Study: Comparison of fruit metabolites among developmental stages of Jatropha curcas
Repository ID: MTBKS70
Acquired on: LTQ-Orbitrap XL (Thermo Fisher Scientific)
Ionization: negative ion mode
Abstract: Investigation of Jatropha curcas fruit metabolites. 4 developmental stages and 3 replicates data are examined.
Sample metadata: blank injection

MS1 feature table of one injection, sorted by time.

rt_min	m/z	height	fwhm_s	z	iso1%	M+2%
0.12	188.736	2.6e4	12	-	-	-
0.21	401.021	3.5e4	21	-	-	-
0.27	528.900	3.0e4	18	-	-	-
0.27	1137.657	2.7e4	12	-	-	-
0.33	829.317	3.5e4	27	-	-	-
0.33	577.177	2.9e4	12	-	-	-
0.33	235.045	2.7e4	12	-	-	-
0.36	380.127	3.1e4	28	-	-	-
0.36	198.031	2.2e4	16	-	-	-
0.42	1324.647	5.2e4	35	-	-	-
0.42	867.290	4.8e4	28	-	-	-
0.42	212.929	2.8e4	11	-	-	-
0.44	577.303	5.8e4	12	-	-	-
0.44	198.027	3.2e4	23	-	-	-
0.53	1041.600	3.1e4	14	-	-	-
0.56	253.056	4.8e4	39	-	-	-
0.59	577.625	4.7e4	12	-	-	-
0.62	348.093	4.8e4	39	-	-	-
0.62	577.694	3.8e4	11	-	-	-
0.65	577.460	5.9e4	19	-	-	-
0.68	866.298	5.2e4	39	-	-	-
0.68	577.524	5.1e4	21	-	-	-
0.68	199.089	3.9e4	28	-	-	-
0.68	528.900	2.7e4	19	-	-	-
0.71	323.125	4.2e4	25	-	-	-
0.74	1041.637	3.0e4	12	-	-	-
0.74	188.738	2.7e4	32	-	-	-
0.77	235.925	5.4e4	37	-	-	-
0.77	144.991	3.5e4	14	-	-	-
0.77	263.076	3.4e4	21	-	-	-
0.83	1100.679	4.2e4	41	-	-	-
0.83	577.634	4.1e4	11	-	-	-
0.83	184.061	2.6e4	20	-	-	-
0.86	577.599	5.0e4	35	-	-	-
0.86	1181.435	3.9e4	57	-	-	-
0.86	1451.801	3.7e4	12	-	-	-
0.89	716.224	3.5e4	18	-	-	-
0.92	577.532	4.5e4	25	-	-	-
0.92	446.078	3.9e4	60	-	-	-
0.92	207.056	3.5e4	21	-	-	-
0.92	577.350	3.0e4	21	-	-	-
0.92	158.978	2.7e4	14	-	-	-
0.95	577.662	4.8e4	18	-	-	-
0.95	577.621	3.7e4	18	-	-	-
0.95	1137.659	3.2e4	18	-	-	-
0.98	792.100	2.7e4	12	-	-	-
1.01	304.098	4.4e4	23	-	-	-
1.01	484.076	3.9e4	28	-	-	-
1.01	316.946	3.4e4	11	-	-	-
1.01	128.035	2.9e4	16	-	-	-
1.01	198.025	2.5e4	25	-	-	-
1.04	577.584	6.0e4	19	-	-	-
1.04	878.332	5.7e4	55	-	-	-
1.04	348.109	5.6e4	50	-	-	-
1.04	364.891	5.5e4	82	-	-	-
1.04	267.967	4.8e4	39	-	-	-
1.04	220.965	4.2e4	83	-	-	-
1.04	829.316	3.5e4	9	-	-	-
1.07	321.173	3.5e4	32	-	-	-
1.07	796.360	2.7e4	30	-	-	-
1.09	348.090	6.1e4	37	-	-	-
1.09	577.498	4.0e4	9	-	-	-
1.09	412.100	3.7e4	19	-	-	-
1.12	577.472	4.6e4	27	-	-	-
1.12	163.024	3.3e4	53	-	-	-
1.15	380.935	3.6e4	50	-	-	-
1.15	151.040	3.6e4	27	-	-	-
1.18	209.066	4.9e4	71	-	-	-
1.18	115.004	2.8e4	28	-	-	-
1.21	577.315	5.0e4	41	-	-	-
1.21	160.842	3.6e4	12	-	-	-
1.21	180.059	3.5e4	25	-	-	-
1.21	199.061	3.0e4	19	-	-	-
1.21	366.888	2.7e4	14	-	-	-
1.24	116.928	2.3e4	9	-	-	-
1.27	1099.675	5.9e4	51	-	-	-
1.27	344.993	4.0e4	34	-	-	-
1.27	1324.648	3.2e4	25	-	-	-
1.27	348.919	3.1e4	16	-	-	-
1.27	792.084	3.1e4	25	-	-	-
1.27	195.051	2.4e4	30	-	-	-
1.30	577.371	5.7e4	19	-	-	-
1.30	223.045	3.3e4	25	-	-	-
1.30	188.737	2.6e4	21	-	-	-
1.39	577.406	4.2e4	48	-	-	-
1.39	577.295	2.8e4	12	-	-	-
1.42	577.347	5.1e4	14	-	-	-
1.42	323.125	4.1e4	43	-	-	-
1.42	380.128	3.3e4	41	-	-	-
1.45	348.093	4.3e4	18	-	-	-
1.45	1163.676	4.2e4	23	-	-	-
1.45	199.084	3.6e4	55	-	-	-
1.45	176.038	3.3e4	39	-	-	-
1.48	244.145	3.0e4	14	-	-	-
1.51	577.458	3.8e4	41	-	-	-
1.54	152.978	3.1e4	18	-	-	-
1.57	577.204	5.3e4	21	-	-	-
1.60	263.076	3.1e4	18	-	-	-
1.60	180.059	3.0e4	9	-	-	-
1.63	592.048	4.6e4	97	-	-	-
1.63	188.678	3.3e4	71	-	-	-
1.63	577.193	3.3e4	11	-	-	-
1.63	829.315	3.1e4	34	-	-	-
1.66	316.928	4.5e4	46	-	-	-
1.66	160.842	4.5e4	21	-	-	-
1.66	462.908	2.2e4	19	-	-	-
1.69	867.292	2.9e4	25	-	-	-
1.69	198.021	2.8e4	23	-	-	-
1.71	577.291	5.1e4	14	-	-	-
1.71	1041.604	4.0e4	51	-	-	-
1.74	878.331	3.7e4	28	-	-	-
1.74	577.275	3.7e4	14	-	-	-
1.74	134.988	2.8e4	16	-	-	-
1.74	426.021	2.0e4	11	-	-	-
1.77	256.954	5.3e4	96	-	-	-
1.77	577.183	3.8e4	18	-	-	-
1.77	180.059	3.4e4	14	-	-	-
1.77	128.035	2.9e4	27	-	-	-
1.80	964.504	4.8e4	21	-	-	-
1.80	288.946	4.2e4	126	-	-	-
1.83	348.088	4.5e4	25	-	-	-
1.83	412.100	4.3e4	27	-	-	-
1.83	220.966	4.2e4	81	-	-	-
1.83	188.683	4.1e4	97	-	-	-
1.83	119.035	4.0e4	27	-	-	-
1.83	180.973	3.8e4	18	-	-	-
1.83	577.305	3.4e4	14	-	-	-
1.86	256.935	5.9e4	21	-	-	-
1.86	218.958	5.5e4	14	-	-	-
1.86	366.888	2.7e4	12	-	-	-
1.89	510.154	5.5e4	25	-	-	-
1.89	316.946	4.8e4	64	-	-	-
1.89	1137.657	4.1e4	23	-	-	-
1.89	1053.282	3.2e4	14	-	-	-
1.92	163.024	4.7e4	11	-	-	-
1.92	577.328	4.5e4	30	-	-	-
1.92	792.085	3.0e4	23	-	-	-
1.95	198.022	3.8e4	16	-	-	-
1.95	577.363	3.4e4	20	-	-	-
1.98	188.737	2.4e4	18	-	-	-
2.01	267.967	5.8e4	67	-	-	-
2.01	577.270	4.3e4	14	-	-	-
2.01	171.030	2.8e4	37	-	-	-
2.04	577.337	6.0e4	14	-	-	-
2.04	577.378	5.3e4	16	-	-	-
2.04	141.019	3.5e4	39	-	-	-
2.07	577.418	3.1e4	14	-	-	-
2.10	348.109	5.3e4	50	-	-	-
2.13	867.291	3.5e4	19	-	-	-
2.13	577.493	3.0e4	18	-	-	-
2.19	314.949	5.7e4	78	-	-	-
2.19	218.958	4.8e4	18	-	-	-
2.19	323.125	3.8e4	35	-	-	-
2.19	671.230	3.0e4	18	-	-	-
2.25	577.709	5.9e4	18	-	-	-
2.25	1100.678	4.3e4	51	-	-	-
2.30	222.964	2.6e4	18	-	-	-
2.33	198.019	3.4e4	23	-	-	-
2.36	146.938	5.9e4	99	-	-	-
2.42	510.075	4.6e4	37	-	-	-
2.42	1283.837	3.6e4	28	-	-	-
2.42	964.503	3.4e4	18	-	-	-
2.42	198.015	2.6e4	23	-	-	-
2.42	188.670	2.5e4	18	-	-	-
2.45	412.100	5.2e4	57	-	-	-
2.45	321.173	2.1e4	12	-	-	-
2.48	792.068	3.2e4	23	-	-	-
2.48	577.579	3.1e4	16	-	-	-
2.48	714.255	2.3e4	18	-	-	-
2.51	158.978	3.1e4	25	-	-	-
2.51	123.008	2.5e4	9	-	-	-
2.54	207.056	3.6e4	28	-	-	-
2.54	510.154	3.5e4	27	-	-	-
2.54	720.196	2.7e4	11	-	-	-
2.54	169.014	2.4e4	16	-	-	-
2.57	220.966	4.7e4	51	-	-	-
2.57	147.029	3.7e4	21	-	-	-
2.57	364.096	3.4e4	14	-	-	-
2.60	577.448	5.5e4	28	-	-	-
2.60	256.954	4.6e4	23	-	-	-
2.60	878.332	3.2e4	25	-	-	-
2.63	185.001	5.1e4	136	-	-	-
2.66	577.587	4.3e4	11	-	-	-
2.66	149.024	3.1e4	20	-	-	-
2.66	180.973	3.0e4	25	-	-	-
2.69	866.298	4.7e4	71	-	-	-
2.69	577.652	4.7e4	14	-	-	-
2.69	577.682	3.5e4	7	-	-	-
2.69	188.733	3.1e4	28	-	-	-
2.72	348.090	6.1e4	69	-	-	-
2.72	209.066	4.0e4	57	-	-	-
2.75	1162.672	4.6e4	44	-	-	-
2.75	511.033	3.2e4	12	-	-	-
2.78	144.991	2.4e4	21	-	-	-
2.81	577.613	4.6e4	19	-	-	-
2.81	188.676	3.0e4	39	-	-	-
2.84	577.503	4.2e4	12	-	-	-
2.84	577.366	3.5e4	11	-	-	-
2.90	592.048	4.5e4	18	-	-	-
2.90	304.099	4.0e4	28	-	-	-
2.90	198.021	3.9e4	46	-	-	-
2.92	829.318	4.6e4	19	-	-	-
2.92	323.125	4.4e4	27	-	-	-
2.92	188.671	2.1e4	7	-	-	-
2.95	220.966	5.6e4	25	-	-	-
2.95	169.014	3.7e4	18	-	-	-
2.95	163.024	3.5e4	25	-	-	-
2.98	1197.645	6.0e4	35	-	-	-
2.98	147.030	4.1e4	80	-	-	-
3.07	867.291	5.3e4	16	-	-	-
3.07	381.013	2.9e4	7	-	-	-
3.10	577.489	4.4e4	21	-	-	-
3.10	222.963	3.7e4	30	-	-	-
3.16	577.468	3.8e4	11	-	-	-
3.19	964.503	4.3e4	39	-	-	-
3.19	199.084	3.6e4	28	-	-	-
3.19	1041.634	3.2e4	12	-	-	-
3.22	316.928	3.6e4	14	-	-	-
3.25	113.024	6.1e4	43	-	-	-
3.25	577.317	5.6e4	19	-	-	-
3.28	348.111	4.6e4	21	-	-	-
3.28	364.891	4.4e4	58	-	-	-
3.31	235.925	5.9e4	90	-	-	-
3.31	728.270	4.3e4	18	-	-	-
3.31	711.355	3.9e4	16	-	-	-
3.34	1198.649	2.9e4	18	-	-	-
3.37	792.087	3.5e4	51	-	-	-
3.40	129.019	6.0e4	101	-	-	-
3.40	256.954	3.6e4	32	-	-	-
3.43	412.100	4.0e4	16	-	-	-
3.43	510.153	2.7e4	12	-	-	-
3.46	577.450	4.1e4	19	-	-	-
3.52	577.635	2.8e4	16	-	-	-
3.54	327.882	3.0e4	12	-	-	-
3.54	198.027	2.8e4	11	-	-	-
3.57	1162.673	4.6e4	19	-	-	-
3.60	1042.609	3.1e4	11	-	-	-
3.63	577.352	4.1e4	28	-	-	-
3.63	119.035	2.8e4	16	-	-	-
3.66	348.087	5.5e4	12	-	-	-
3.66	866.298	5.2e4	81	-	-	-
3.66	577.336	3.4e4	16	-	-	-
3.69	577.270	6.1e4	7	-	-	-
3.69	1041.607	4.0e4	23	-	-	-
3.69	577.307	2.9e4	14	-	-	-
3.72	1137.655	3.4e4	14	-	-	-
3.72	447.072	2.7e4	16	-	-	-
3.75	577.395	3.4e4	19	-	-	-
3.75	348.919	3.1e4	16	-	-	-
3.75	381.014	3.0e4	21	-	-	-
3.78	218.957	5.7e4	9	-	-	-
3.81	577.558	5.5e4	37	-	-	-
3.84	180.973	3.8e4	19	-	-	-
3.84	207.056	3.7e4	18	-	-	-
3.87	222.963	3.3e4	19	-	-	-
3.87	316.946	3.1e4	16	-	-	-
3.93	304.099	4.4e4	42	-	-	-
3.93	209.066	3.7e4	42	-	-	-
3.96	577.532	3.3e4	32	-	-	-
3.96	352.941	3.2e4	23	-	-	-
3.96	577.475	3.1e4	12	-	-	-
3.96	510.154	3.0e4	12	-	-	-
3.99	288.946	4.7e4	41	-	-	-
4.02	482.080	5.5e4	21	-	-	-
4.02	1181.433	5.1e4	96	-	-	-
4.02	577.468	4.4e4	28	-	-	-
4.02	364.891	4.1e4	23	-	-	-
4.02	188.736	3.1e4	34	-	-	-
4.05	577.380	4.7e4	19	-	-	-
4.05	577.345	3.9e4	16	-	-	-
4.05	577.413	3.8e4	18	-	-	-
4.08	1053.287	4.2e4	28	-	-	-
4.08	316.946	3.1e4	12	-	-	-
4.11	218.966	5.2e4	16	-	-	-
4.11	198.026	3.1e4	25	-	-	-
4.13	577.430	5.3e4	18	-	-	-
4.13	385.081	4.8e4	90	-	-	-
4.13	223.045	3.2e4	18	-	-	-
4.16	577.490	4.6e4	23	-	-	-
4.19	248.077	3.8e4	11	-	-	-
4.22	892.313	4.9e4	67	-	-	-
4.22	510.074	3.4e4	14	-	-	-
4.25	199.166	2.1e4	11	-	-	-
4.28	577.653	5.5e4	28	-	-	-
4.28	577.625	5.3e4	16	-	-	-
4.28	577.672	4.9e4	16	-	-	-
4.28	129.019	3.8e4	30	-	-	-
4.31	577.695	5.0e4	14	-	-	-
4.31	218.958	4.9e4	11	-	-	-
4.34	323.126	4.3e4	67	-	-	-
4.34	829.314	3.2e4	27	-	-	-
4.37	348.088	4.5e4	25	-	-	-
4.37	577.776	4.3e4	16	-	-	-
4.37	115.004	3.1e4	7	-	-	-
4.40	344.993	3.0e4	14	-	-	-
4.40	198.022	2.9e4	25	-	-	-
4.43	1324.644	3.6e4	23	-	-	-
4.49	592.049	4.2e4	51	-	-	-
4.52	577.797	5.5e4	14	-	-	-
4.52	304.100	3.1e4	37	-	-	-
4.55	577.579	4.9e4	44	-	-	-
4.55	577.507	4.9e4	11	-	-	-
4.55	1181.433	4.7e4	39	-	-	-
4.55	1197.644	4.4e4	9	-	-	-
4.58	964.502	4.8e4	20	-	-	-
4.58	220.965	4.7e4	87	-	-	-
4.58	198.027	3.7e4	16	-	-	-
4.61	577.451	4.1e4	19	-	-	-
4.61	1163.676	3.1e4	28	-	-	-
4.61	188.739	2.4e4	21	-	-	-
4.67	510.075	2.7e4	20	-	-	-
4.73	577.548	4.4e4	18	-	-	-
4.73	577.627	3.6e4	23	-	-	-
4.73	577.517	3.5e4	12	-	-	-
4.73	209.066	2.8e4	21	-	-	-
4.75	158.978	6.1e4	14	-	-	-
4.75	462.081	5.8e4	9	-	-	-
4.75	364.891	4.3e4	25	-	-	-
4.78	577.529	4.9e4	25	-	-	-
4.78	577.597	4.0e4	19	-	-	-
4.81	146.938	4.0e4	23	-	-	-
4.81	188.675	2.1e4	12	-	-	-
4.84	927.284	4.5e4	9	-	-	-
4.87	510.075	3.8e4	11	-	-	-
4.93	256.954	4.5e4	41	-	-	-
4.93	577.613	4.5e4	12	-	-	-
4.96	577.640	5.3e4	18	-	-	-
4.96	964.504	3.9e4	21	-	-	-
4.96	866.298	3.4e4	30	-	-	-
4.96	1041.605	3.1e4	16	-	-	-
4.99	198.020	3.2e4	25	-	-	-
5.02	220.966	4.5e4	37	-	-	-
5.02	128.035	2.4e4	27	-	-	-
5.05	198.023	3.2e4	27	-	-	-
5.05	792.085	3.1e4	41	-	-	-
5.05	1137.659	2.5e4	14	-	-	-
5.05	188.739	2.3e4	23	-	-	-
5.11	577.727	4.2e4	11	-	-	-
5.11	438.096	3.4e4	32	-	-	-
5.11	1197.645	3.2e4	16	-	-	-
5.14	577.630	5.6e4	14	-	-	-
5.14	129.019	3.6e4	62	-	-	-
5.14	364.891	3.3e4	28	-	-	-
5.17	199.079	5.4e4	55	-	-	-
5.17	700.208	4.9e4	131	-	-	-
5.17	1041.626	2.8e4	18	-	-	-
5.20	577.385	4.7e4	16	-	-	-
5.20	1163.676	3.4e4	9	-	-	-
5.23	1181.434	3.8e4	42	-	-	-
5.26	147.030	3.9e4	50	-	-	-
5.28	208.054	5.1e4	71	-	-	-
5.28	188.730	3.8e4	147	-	-	-
5.31	468.050	5.6e4	9	-	-	-
5.31	594.046	4.7e4	11	-	-	-
5.31	577.564	4.2e4	25	-	-	-
5.31	662.393	2.3e4	19	-	-	-
5.34	464.906	5.7e4	14	-	-	-
5.34	1213.668	5.1e4	9	-	-	-
5.34	1246.413	4.8e4	11	-	-	-
5.37	129.975	6.0e4	9	-	-	-
5.37	164.947	5.3e4	9	-	-	-
5.37	348.087	4.9e4	25	-	-	-
5.37	577.213	4.5e4	18	-	-	-
5.37	577.285	4.3e4	20	-	-	-
5.37	258.915	4.0e4	9	-	-	-
5.40	302.923	5.2e4	16	-	-	-
5.40	304.920	5.1e4	7	-	-	-
5.43	222.963	3.0e4	14	-	-	-
5.46	144.992	5.2e4	103	-	-	-
5.46	735.166	3.3e4	9	-	-	-
5.49	1162.673	5.5e4	64	-	-	-
5.49	101.024	5.5e4	27	-	-	-
5.49	577.474	4.5e4	21	-	-	-
5.49	223.045	4.1e4	51	-	-	-
5.49	304.099	3.5e4	23	-	-	-
5.49	510.153	3.1e4	18	-	-	-
5.49	124.980	3.1e4	18	-	-	-
5.52	792.090	2.5e4	11	-	-	-
5.55	577.436	3.4e4	18	-	-	-
5.58	218.957	4.9e4	19	-	-	-
5.64	188.738	3.0e4	32	-	-	-
5.64	482.080	3.0e4	16	-	-	-
5.64	128.035	2.6e4	18	-	-	-
5.67	412.100	4.4e4	53	-	-	-
5.70	1041.605	3.0e4	28	-	-	-
5.70	577.216	2.6e4	9	-	-	-
5.73	191.056	4.5e4	42	-	-	-
5.73	218.966	4.2e4	19	-	-	-
5.76	288.946	4.2e4	11	-	-	-
5.76	188.677	2.6e4	30	-	-	-
5.79	577.326	5.3e4	14	-	-	-
5.79	927.285	4.4e4	37	-	-	-
5.82	792.066	3.0e4	11	-	-	-
5.85	577.460	4.2e4	14	-	-	-
5.85	169.014	3.4e4	16	-	-	-
5.85	364.891	2.7e4	37	-	-	-
5.87	256.954	4.4e4	16	-	-	-
5.87	577.491	4.2e4	14	-	-	-
5.90	446.078	5.1e4	12	-	-	-
5.90	162.839	3.9e4	19	-	-	-
